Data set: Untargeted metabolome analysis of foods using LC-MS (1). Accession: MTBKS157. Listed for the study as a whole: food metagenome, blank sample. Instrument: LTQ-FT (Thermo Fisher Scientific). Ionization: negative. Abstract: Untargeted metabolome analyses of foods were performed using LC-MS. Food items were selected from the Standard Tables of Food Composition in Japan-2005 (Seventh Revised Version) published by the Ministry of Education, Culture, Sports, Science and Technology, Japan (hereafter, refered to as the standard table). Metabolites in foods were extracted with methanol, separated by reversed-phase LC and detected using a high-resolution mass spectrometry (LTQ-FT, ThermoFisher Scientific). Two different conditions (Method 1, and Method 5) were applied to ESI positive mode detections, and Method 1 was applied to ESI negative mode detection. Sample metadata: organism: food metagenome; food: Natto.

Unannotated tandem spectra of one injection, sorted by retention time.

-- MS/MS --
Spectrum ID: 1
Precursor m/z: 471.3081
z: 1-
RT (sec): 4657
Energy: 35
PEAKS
169.946=3
223.121=18
229.193=6
241.178=20
283.117=85
310.273=2
322.246=2
340.266=15
426.406=1
427.499=10
435.432=15
436.382=1
441.390=63
453.285=100

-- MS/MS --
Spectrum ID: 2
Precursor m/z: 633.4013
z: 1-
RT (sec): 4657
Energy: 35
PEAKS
209.098=13
409.424=11
425.480=29
457.380=34
489.485=62
519.157=13
545.639=13
573.457=18
590.927=22
597.214=19
598.519=23
602.839=12
613.591=12
615.585=100

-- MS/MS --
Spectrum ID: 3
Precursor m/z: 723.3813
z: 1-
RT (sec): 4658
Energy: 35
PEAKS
392.444=1
397.235=11
415.215=3
551.667=2
622.752=2
662.462=3
677.317=100
678.442=2
693.752=1
704.292=2
705.391=5

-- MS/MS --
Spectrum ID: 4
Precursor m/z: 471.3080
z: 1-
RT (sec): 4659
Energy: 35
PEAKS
223.160=11
229.259=7
241.185=16
283.230=72
301.374=1
340.348=10
409.263=2
425.405=1
427.262=6
435.408=22
441.478=60
453.331=100

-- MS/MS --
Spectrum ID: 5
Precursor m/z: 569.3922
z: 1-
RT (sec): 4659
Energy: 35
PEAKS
255.274=2
438.443=5
452.370=100
453.371=1
508.479=4
509.397=3
523.361=1
525.419=2
551.455=63
560.918=1

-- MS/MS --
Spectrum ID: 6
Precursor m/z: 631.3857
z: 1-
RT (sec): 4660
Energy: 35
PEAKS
425.405=24
437.420=44
463.311=7
481.693=11
543.583=10
571.601=43
585.291=17
587.079=8
596.487=8
599.464=9
609.304=9
612.755=19
613.509=100
614.447=8

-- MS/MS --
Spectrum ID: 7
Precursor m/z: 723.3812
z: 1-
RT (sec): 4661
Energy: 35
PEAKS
397.247=12
425.301=1
434.850=2
447.235=1
453.379=2
601.927=2
662.478=4
675.090=2
677.342=100
678.523=4
679.546=3
692.442=1
693.695=3
704.544=4

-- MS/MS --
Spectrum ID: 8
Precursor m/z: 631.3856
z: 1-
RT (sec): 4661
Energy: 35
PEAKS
408.138=19
481.538=10
491.678=8
512.262=14
513.315=26
531.683=8
538.374=10
557.217=13
571.535=29
585.362=31
587.651=56
595.149=8
610.415=13
613.390=100

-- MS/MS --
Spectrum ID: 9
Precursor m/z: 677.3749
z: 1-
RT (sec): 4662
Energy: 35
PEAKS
235.164=5
279.243=3
287.072=8
305.061=8
397.170=100
415.281=50
471.380=6
472.465=29
473.475=6
616.144=3
633.562=8
634.575=6
647.526=4
659.317=13

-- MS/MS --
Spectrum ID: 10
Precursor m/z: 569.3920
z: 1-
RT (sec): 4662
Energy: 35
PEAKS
255.272=1
438.443=6
452.378=100
465.524=1
508.576=4
509.534=1
523.498=1
524.544=2
525.641=1
533.246=1
538.915=1
551.460=60

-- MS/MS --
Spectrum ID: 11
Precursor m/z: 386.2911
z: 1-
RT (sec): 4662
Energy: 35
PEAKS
324.398=1
342.332=100
356.364=6
368.296=1

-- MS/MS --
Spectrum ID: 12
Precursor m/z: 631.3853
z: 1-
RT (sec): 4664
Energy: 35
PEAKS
238.987=6
409.478=6
437.436=30
465.493=5
467.413=6
481.906=5
487.461=8
513.449=8
571.494=25
572.256=6
587.205=7
595.352=10
613.423=100
622.469=7

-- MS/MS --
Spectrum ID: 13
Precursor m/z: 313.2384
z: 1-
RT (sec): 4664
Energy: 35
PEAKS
129.038=4
183.126=48
195.150=10
213.241=3
251.251=1
269.216=1
277.257=16
295.264=100

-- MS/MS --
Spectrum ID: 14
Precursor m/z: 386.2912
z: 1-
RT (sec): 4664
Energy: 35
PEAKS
285.385=1
342.311=100
356.458=5

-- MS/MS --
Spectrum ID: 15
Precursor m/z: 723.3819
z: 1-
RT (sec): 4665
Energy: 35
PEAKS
397.289=7
415.214=4
559.470=3
623.714=3
661.591=4
662.502=7
663.304=6
676.088=6
677.218=100
677.834=8
678.640=6
679.677=6
704.678=17
705.468=8

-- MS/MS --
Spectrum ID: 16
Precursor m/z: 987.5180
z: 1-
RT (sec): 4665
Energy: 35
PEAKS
612.510=14
651.544=15
706.412=18
724.447=16
824.494=24
865.189=22
924.576=36
942.697=100
943.661=82
953.332=29
956.960=20
964.723=43
968.785=44
969.655=42

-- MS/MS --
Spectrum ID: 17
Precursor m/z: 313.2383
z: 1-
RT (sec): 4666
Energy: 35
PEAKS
129.071=3
183.063=52
195.107=13
213.176=4
277.281=17
293.309=3
295.259=100

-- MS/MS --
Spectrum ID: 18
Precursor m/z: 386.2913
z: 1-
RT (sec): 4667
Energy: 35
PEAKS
285.325=1
342.341=100
356.414=4

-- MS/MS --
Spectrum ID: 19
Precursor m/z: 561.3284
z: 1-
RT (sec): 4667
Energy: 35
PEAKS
461.415=100

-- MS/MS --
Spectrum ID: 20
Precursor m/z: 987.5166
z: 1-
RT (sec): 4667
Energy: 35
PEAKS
573.526=9
587.193=20
618.761=15
859.067=13
867.458=10
887.668=10
909.591=23
925.648=9
942.855=100
943.651=33
965.040=18
965.661=21
968.616=29
969.678=20

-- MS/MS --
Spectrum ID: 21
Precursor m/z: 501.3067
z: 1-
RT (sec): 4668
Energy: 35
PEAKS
441.317=42
459.362=100
460.277=1
483.464=2

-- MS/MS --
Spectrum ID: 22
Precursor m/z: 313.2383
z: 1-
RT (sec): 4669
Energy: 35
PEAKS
129.073=4
183.115=52
195.135=11
213.237=2
277.270=18
293.259=3
295.235=100

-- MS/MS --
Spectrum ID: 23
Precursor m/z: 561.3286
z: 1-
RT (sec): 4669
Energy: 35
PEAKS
461.404=100
543.451=1

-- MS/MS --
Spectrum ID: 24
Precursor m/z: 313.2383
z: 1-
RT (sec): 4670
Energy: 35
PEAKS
129.090=4
183.155=56
184.170=9
195.139=14
196.186=2
213.181=5
277.279=18
293.330=3
295.292=100
296.309=28

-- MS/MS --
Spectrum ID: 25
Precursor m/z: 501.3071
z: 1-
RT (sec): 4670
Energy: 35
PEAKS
279.307=6
293.366=1
361.351=1
441.437=46
459.302=100
483.492=2

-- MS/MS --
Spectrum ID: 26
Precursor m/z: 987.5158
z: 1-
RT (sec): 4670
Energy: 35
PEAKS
539.285=35
638.601=16
829.261=18
830.557=19
849.332=17
867.439=22
909.563=27
911.457=25
919.639=19
924.549=25
943.236=100
960.194=35
968.600=16
969.339=41

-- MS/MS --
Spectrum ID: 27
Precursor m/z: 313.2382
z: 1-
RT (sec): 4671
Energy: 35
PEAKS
129.036=4
183.151=59
184.143=12
195.145=12
213.159=4
277.264=16
278.301=7
293.295=3
295.263=100
296.300=33

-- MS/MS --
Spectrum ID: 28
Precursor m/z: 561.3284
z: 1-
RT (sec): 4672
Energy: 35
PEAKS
461.413=100

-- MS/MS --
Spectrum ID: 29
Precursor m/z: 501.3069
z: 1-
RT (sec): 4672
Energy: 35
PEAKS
279.307=4
293.339=1
441.410=46
455.276=1
457.294=1
459.392=100
465.063=2
483.328=1

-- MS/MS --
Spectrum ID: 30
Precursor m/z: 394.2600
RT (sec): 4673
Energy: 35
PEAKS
288.323=1
306.370=4
332.411=6
350.352=100
376.254=1

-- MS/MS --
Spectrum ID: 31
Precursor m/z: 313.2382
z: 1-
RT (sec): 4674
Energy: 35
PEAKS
129.116=5
183.151=62
184.133=15
195.181=14
196.224=3
213.188=4
214.202=1
277.271=17
278.311=10
293.315=2
295.290=100
296.279=48

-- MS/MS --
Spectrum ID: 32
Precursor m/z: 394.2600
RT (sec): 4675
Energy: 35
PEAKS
306.339=3
332.384=6
350.282=100

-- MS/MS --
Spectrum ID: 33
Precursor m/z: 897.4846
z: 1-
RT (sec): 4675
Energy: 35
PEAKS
445.528=16
729.703=31
767.768=24
799.289=16
809.487=23
810.509=25
815.437=59
851.354=17
853.597=25
854.363=17
861.543=30
875.255=37
878.908=100
879.780=23

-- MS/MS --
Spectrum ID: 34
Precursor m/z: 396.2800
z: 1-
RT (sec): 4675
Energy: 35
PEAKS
295.174=1
352.268=100
366.459=2

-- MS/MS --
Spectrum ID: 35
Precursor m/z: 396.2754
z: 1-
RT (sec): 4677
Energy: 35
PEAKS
352.292=100
366.364=2

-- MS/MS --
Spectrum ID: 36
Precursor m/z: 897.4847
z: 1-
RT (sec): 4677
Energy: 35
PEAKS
602.615=59
607.342=39
655.640=26
834.407=27
851.539=49
852.742=30
853.519=58
861.332=83
865.691=70
867.099=41
875.558=100
878.967=70
879.698=79
887.910=32

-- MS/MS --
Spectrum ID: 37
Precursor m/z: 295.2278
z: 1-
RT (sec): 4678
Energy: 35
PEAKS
96.994=1
112.961=5
124.982=1
179.212=26
181.113=5
195.093=49
251.246=17
267.330=2
277.272=100

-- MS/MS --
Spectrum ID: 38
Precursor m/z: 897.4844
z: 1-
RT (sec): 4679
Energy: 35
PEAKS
438.366=15
525.686=21
556.527=15
584.388=15
749.772=21
765.619=34
798.634=17
799.628=20
834.311=19
837.665=35
853.617=83
867.611=73
873.920=29
879.585=100

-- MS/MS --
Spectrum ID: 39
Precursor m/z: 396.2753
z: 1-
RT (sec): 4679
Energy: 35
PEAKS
295.339=1
352.288=100
366.217=2

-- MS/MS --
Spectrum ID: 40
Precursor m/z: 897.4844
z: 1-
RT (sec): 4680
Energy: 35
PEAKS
598.408=22
722.288=19
723.413=18
795.267=19
826.291=18
836.172=18
838.427=18
846.364=42
852.327=22
854.691=32
862.258=39
876.409=61
880.424=100
883.085=50

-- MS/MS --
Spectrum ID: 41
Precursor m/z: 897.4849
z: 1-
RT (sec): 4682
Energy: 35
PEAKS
372.303=15
457.349=16
508.211=18
527.151=13
628.114=15
813.389=39
846.539=20
848.174=37
853.801=66
867.601=38
868.670=23
876.301=22
879.491=16
880.689=100

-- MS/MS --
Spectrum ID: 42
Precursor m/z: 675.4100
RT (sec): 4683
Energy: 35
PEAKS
453.746=4
574.528=7
584.297=4
597.621=12
615.512=29
616.499=4
630.545=10
631.495=7
632.153=4
633.524=32
634.622=6
645.640=4
657.437=100
658.508=5

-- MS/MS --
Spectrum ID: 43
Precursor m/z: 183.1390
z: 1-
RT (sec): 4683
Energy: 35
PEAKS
58.969=13
79.956=4
82.935=3
109.092=8
138.822=14
141.089=5
147.065=11
149.095=4
154.915=16
163.056=9
165.121=100
166.979=3
168.186=12

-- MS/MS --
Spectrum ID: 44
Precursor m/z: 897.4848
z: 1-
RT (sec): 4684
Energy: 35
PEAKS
442.444=23
726.096=40
733.655=37
755.636=20
797.957=31
827.518=50
835.005=21
853.329=33
854.344=85
854.950=20
862.651=23
876.387=50
880.116=100
880.940=29

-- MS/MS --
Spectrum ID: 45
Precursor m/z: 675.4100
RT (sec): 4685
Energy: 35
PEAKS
453.484=4
471.469=6
597.488=4
612.478=5
615.561=28
616.650=6
627.392=4
630.524=15
631.547=15
633.543=24
634.516=4
651.290=3
657.508=100
658.579=13

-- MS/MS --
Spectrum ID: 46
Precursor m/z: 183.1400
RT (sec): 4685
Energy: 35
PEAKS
56.937=4
74.955=9
116.906=1
127.160=4
138.948=12
140.079=8
141.055=5
153.166=5
153.960=7
155.112=23
165.111=100
167.040=22

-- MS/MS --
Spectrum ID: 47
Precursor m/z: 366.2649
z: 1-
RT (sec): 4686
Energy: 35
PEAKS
123.907=17
156.988=7
185.003=99
201.094=33
253.290=8
307.191=11
318.124=7
320.034=13
322.327=100
323.231=25
329.993=25
337.195=63
339.313=27
348.421=75

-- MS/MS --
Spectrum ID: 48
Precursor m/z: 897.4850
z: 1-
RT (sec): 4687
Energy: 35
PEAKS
540.483=27
544.441=21
583.477=26
584.694=35
752.244=24
769.467=22
780.691=21
853.496=100
854.455=35
862.606=22
868.521=45
876.404=52
880.178=67
884.178=26

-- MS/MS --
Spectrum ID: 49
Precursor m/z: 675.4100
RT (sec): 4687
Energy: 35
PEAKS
293.358=6
339.155=5
471.710=8
476.485=5
576.489=5
597.704=15
615.503=16
616.632=6
630.473=82
631.569=41
633.488=27
635.775=6
657.477=100
658.489=20

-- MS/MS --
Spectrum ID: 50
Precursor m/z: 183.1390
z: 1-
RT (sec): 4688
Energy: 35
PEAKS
108.895=4
110.981=4
127.075=4
136.999=4
138.916=3
141.062=13
155.049=25
165.136=100
167.109=14

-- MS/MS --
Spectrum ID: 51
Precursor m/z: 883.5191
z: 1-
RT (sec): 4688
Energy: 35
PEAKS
255.307=9
329.298=100
391.243=22
465.331=70
553.466=19
571.381=17
627.361=19
645.468=13
721.662=16
783.436=25
838.747=14
839.636=20
865.513=16
874.244=9

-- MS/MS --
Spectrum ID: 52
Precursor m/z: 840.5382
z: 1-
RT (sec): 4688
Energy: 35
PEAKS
297.066=2
561.455=3
562.397=2
569.427=2
627.449=4
628.332=4
697.128=2
780.587=100
794.341=3
795.708=10
796.767=6
822.536=2
823.304=2
824.210=3

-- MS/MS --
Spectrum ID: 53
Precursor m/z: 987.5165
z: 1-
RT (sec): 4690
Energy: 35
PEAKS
313.303=35
704.560=35
843.500=38
866.793=48
898.546=37
899.488=63
925.848=56
943.656=34
949.427=32
951.788=41
956.095=56
967.966=59
969.082=100
969.858=52

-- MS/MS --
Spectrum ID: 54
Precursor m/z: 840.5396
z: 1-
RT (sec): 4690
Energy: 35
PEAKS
559.226=2
560.497=2
561.433=4
562.128=2
628.259=2
704.627=2
780.543=100
781.442=2
790.372=3
794.531=2
795.591=2
796.595=4
809.784=2
822.633=3

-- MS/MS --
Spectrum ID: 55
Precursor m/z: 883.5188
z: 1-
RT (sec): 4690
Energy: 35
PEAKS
297.125=8
329.243=100
391.276=18
465.311=60
553.404=28
571.471=11
627.227=37
721.469=20
789.366=11
830.747=22
839.001=24
839.674=16
853.848=16
864.774=12

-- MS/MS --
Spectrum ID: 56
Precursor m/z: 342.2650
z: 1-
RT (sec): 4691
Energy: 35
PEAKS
130.057=16
135.085=9
199.991=6
211.149=14
218.105=6
279.721=6
294.242=7
298.352=54
306.298=11
312.219=50
323.306=37
324.193=100
325.190=24
326.389=35

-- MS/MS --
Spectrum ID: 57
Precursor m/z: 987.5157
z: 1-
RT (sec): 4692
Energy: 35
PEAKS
426.336=32
608.266=27
704.413=30
723.666=25
771.555=35
808.393=24
859.049=33
871.354=24
942.790=30
943.552=100
951.719=48
957.788=22
968.795=50
969.473=81

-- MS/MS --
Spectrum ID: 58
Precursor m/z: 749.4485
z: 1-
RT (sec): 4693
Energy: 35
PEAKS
439.502=43
441.517=48
463.758=5
493.350=6
509.471=100
537.599=6
581.278=7
599.508=86
617.672=6
661.693=5
687.638=5
705.635=10
718.617=5
731.164=5

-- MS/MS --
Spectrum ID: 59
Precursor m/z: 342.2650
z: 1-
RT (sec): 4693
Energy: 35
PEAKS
130.132=27
172.169=16
213.263=13
245.971=14
280.263=31
283.702=13
294.203=25
298.332=95
299.126=17
305.751=16
312.215=58
323.379=100
325.309=29
326.258=14

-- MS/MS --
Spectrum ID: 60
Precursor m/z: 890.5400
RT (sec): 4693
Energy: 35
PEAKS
293.284=15
295.309=14
309.314=12
741.456=38
810.416=20
812.825=12
826.529=44
830.493=100
831.692=14
839.905=17
843.644=17
845.387=12
846.555=44
872.473=14

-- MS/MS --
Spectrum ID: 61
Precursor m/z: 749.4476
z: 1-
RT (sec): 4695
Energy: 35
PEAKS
285.218=3
343.398=4
439.495=57
440.877=5
509.486=100
511.667=7
537.491=13
599.395=76
659.573=3
688.665=6
689.340=9
703.482=5
705.598=7
731.559=5

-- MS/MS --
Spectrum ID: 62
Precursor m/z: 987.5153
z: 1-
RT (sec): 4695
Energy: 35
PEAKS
538.442=15
695.549=11
698.621=9
704.887=15
801.293=17
847.546=20
867.529=23
868.388=10
870.727=10
871.867=11
928.557=13
942.998=27
956.651=15
969.181=100

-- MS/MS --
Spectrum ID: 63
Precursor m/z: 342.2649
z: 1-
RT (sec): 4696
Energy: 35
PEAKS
129.949=10
183.958=5
199.919=9
211.229=18
294.238=7
295.121=10
296.349=44
298.333=70
299.193=6
309.240=6
312.364=51
324.320=100
325.232=51
326.214=12

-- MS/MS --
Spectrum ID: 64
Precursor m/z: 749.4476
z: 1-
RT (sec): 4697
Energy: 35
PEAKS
391.359=4
415.502=3
423.425=2
439.381=48
509.574=100
511.604=6
537.594=8
581.457=3
599.474=82
617.487=13
689.462=5
703.424=5
705.621=5
731.256=3

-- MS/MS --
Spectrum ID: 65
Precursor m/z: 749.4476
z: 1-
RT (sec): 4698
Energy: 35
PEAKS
293.272=7
442.381=18
509.479=68
510.502=100
538.802=9
599.496=85
600.512=82
672.238=9
686.175=12
690.539=20
705.694=18
706.683=8
720.712=10
732.288=21

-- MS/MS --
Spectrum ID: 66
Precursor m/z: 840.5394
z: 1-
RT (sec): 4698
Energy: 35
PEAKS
372.007=2
418.467=2
486.448=2
561.378=3
570.208=2
627.951=2
754.539=2
776.962=3
780.497=100
794.511=3
795.926=3
796.764=3
798.776=2
816.368=1

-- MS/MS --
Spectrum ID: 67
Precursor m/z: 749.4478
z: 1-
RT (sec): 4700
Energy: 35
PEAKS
439.482=63
440.529=43
441.464=42
442.325=25
509.506=91
510.571=100
537.641=14
538.489=8
581.243=9
599.417=90
600.420=73
690.398=18
706.418=7
719.524=9

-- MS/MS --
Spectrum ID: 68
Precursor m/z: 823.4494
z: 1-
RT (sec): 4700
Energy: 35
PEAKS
328.131=14
443.283=13
465.214=14
485.366=44
553.347=19
643.403=100
749.403=11
762.729=19
777.655=20
778.605=27
779.665=57
793.643=21
804.524=47
805.548=29

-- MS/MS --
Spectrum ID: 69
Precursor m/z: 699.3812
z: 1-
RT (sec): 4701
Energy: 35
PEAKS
279.273=2
397.190=15
415.243=3
512.766=1
593.649=1
631.427=1
634.877=2
636.263=1
653.222=100
654.401=2
681.014=7

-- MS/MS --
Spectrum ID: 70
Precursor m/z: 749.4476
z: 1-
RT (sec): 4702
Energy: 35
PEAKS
439.402=42
440.437=40
441.455=38
442.505=17
509.492=90
510.585=80
537.599=7
538.491=11
581.456=10
599.522=100
600.470=59
672.460=5
690.222=9
720.593=6

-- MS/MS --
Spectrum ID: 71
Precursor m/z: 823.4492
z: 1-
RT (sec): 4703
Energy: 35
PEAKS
465.462=18
485.455=55
527.496=8
553.535=19
581.429=12
643.518=100
661.441=19
751.353=8
777.543=11
778.512=9
779.518=11
792.732=11
804.416=20
805.312=24

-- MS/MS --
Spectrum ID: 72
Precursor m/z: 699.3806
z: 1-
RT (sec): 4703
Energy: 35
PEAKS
397.247=9
415.207=3
653.327=100
681.548=1

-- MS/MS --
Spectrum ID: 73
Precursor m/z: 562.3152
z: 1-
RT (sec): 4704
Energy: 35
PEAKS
277.272=3
502.325=100

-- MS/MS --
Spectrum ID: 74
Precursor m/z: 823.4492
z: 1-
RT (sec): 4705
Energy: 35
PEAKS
465.415=24
485.515=31
553.609=27
581.403=8
643.518=100
661.543=9
749.599=7
762.512=7
777.378=20
778.521=6
779.604=14
781.440=5
804.420=17
805.409=9

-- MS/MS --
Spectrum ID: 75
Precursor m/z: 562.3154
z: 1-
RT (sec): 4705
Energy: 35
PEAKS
277.340=2
502.309=100

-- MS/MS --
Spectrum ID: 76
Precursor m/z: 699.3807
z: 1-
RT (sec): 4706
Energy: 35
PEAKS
397.271=12
415.247=3
631.646=2
653.306=100
654.812=1
680.706=1
681.528=2

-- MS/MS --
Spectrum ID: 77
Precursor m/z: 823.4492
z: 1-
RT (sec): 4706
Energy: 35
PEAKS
361.431=6
453.460=6
465.561=9
483.437=5
485.520=21
486.556=7
553.529=12
643.393=65
644.513=27
661.676=5
779.709=10
780.642=100
794.184=5
806.457=6

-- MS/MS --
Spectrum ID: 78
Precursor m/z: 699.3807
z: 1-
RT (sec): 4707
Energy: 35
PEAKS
376.450=3
397.217=16
398.285=7
415.229=6
416.337=2
604.365=2
611.579=2
631.204=2
653.235=93
654.254=100
655.307=3
664.194=3
682.433=4
685.280=3

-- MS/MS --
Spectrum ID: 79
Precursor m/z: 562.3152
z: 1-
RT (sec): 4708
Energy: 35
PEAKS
277.365=2
502.252=100

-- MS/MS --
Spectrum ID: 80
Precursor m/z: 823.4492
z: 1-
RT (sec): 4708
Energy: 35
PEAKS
465.444=19
466.500=9
485.477=26
486.378=13
525.563=8
553.516=16
554.715=6
581.490=11
643.428=100
644.480=27
661.551=9
662.395=8
777.593=7
780.586=96

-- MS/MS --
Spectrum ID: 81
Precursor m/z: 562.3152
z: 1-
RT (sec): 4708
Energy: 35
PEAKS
277.327=1
502.357=100
503.330=20

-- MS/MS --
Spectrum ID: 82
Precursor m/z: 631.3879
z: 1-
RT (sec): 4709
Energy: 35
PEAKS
435.461=6
455.422=12
469.352=3
487.366=100
525.618=3
529.503=38
551.480=3
555.465=2
569.479=13
585.451=4
587.253=3
595.315=3
603.427=3
613.394=11

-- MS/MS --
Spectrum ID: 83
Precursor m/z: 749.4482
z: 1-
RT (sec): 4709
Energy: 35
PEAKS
425.362=10
440.437=23
495.247=10
509.343=16
510.551=84
511.489=39
538.507=12
583.508=13
599.566=22
600.626=100
601.603=47
634.189=13
649.430=10
707.592=55

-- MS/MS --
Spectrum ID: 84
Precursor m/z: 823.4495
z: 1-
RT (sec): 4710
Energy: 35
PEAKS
465.394=19
466.369=9
485.504=24
486.456=10
525.570=6
553.580=21
554.520=7
643.446=100
644.432=42
661.491=15
662.461=8
777.608=6
779.868=11
780.602=99

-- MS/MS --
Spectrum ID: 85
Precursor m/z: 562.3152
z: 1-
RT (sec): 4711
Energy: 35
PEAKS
277.352=2
502.356=100
503.435=14

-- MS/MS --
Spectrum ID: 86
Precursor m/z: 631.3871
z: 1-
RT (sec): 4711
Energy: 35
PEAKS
335.222=1
407.382=7
423.428=3
435.451=8
455.450=15
487.393=100
529.450=30
555.375=7
569.522=7
594.999=3
595.667=2
603.561=3
613.462=11
621.979=2

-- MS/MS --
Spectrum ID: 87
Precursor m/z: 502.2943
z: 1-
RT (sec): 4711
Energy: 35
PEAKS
242.141=2
277.230=100
459.405=1

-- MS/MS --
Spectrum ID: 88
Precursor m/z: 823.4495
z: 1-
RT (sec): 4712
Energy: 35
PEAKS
361.402=6
485.565=5
486.572=13
487.497=6
554.575=14
582.559=5
644.267=52
645.505=13
763.137=7
778.514=7
780.597=100
781.637=39
806.677=11
807.397=5

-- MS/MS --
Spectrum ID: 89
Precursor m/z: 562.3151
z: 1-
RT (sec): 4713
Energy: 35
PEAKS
277.380=1
502.300=100
503.308=16

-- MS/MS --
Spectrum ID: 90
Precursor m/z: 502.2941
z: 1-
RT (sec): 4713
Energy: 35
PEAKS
242.111=2
277.298=100
459.520=1

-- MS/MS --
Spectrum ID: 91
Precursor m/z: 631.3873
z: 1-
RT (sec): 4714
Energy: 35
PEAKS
407.287=8
423.399=4
435.481=7
455.451=14
487.406=100
525.370=2
529.502=32
555.593=4
569.519=9
585.107=3
587.911=4
595.367=2
613.458=14
614.502=3
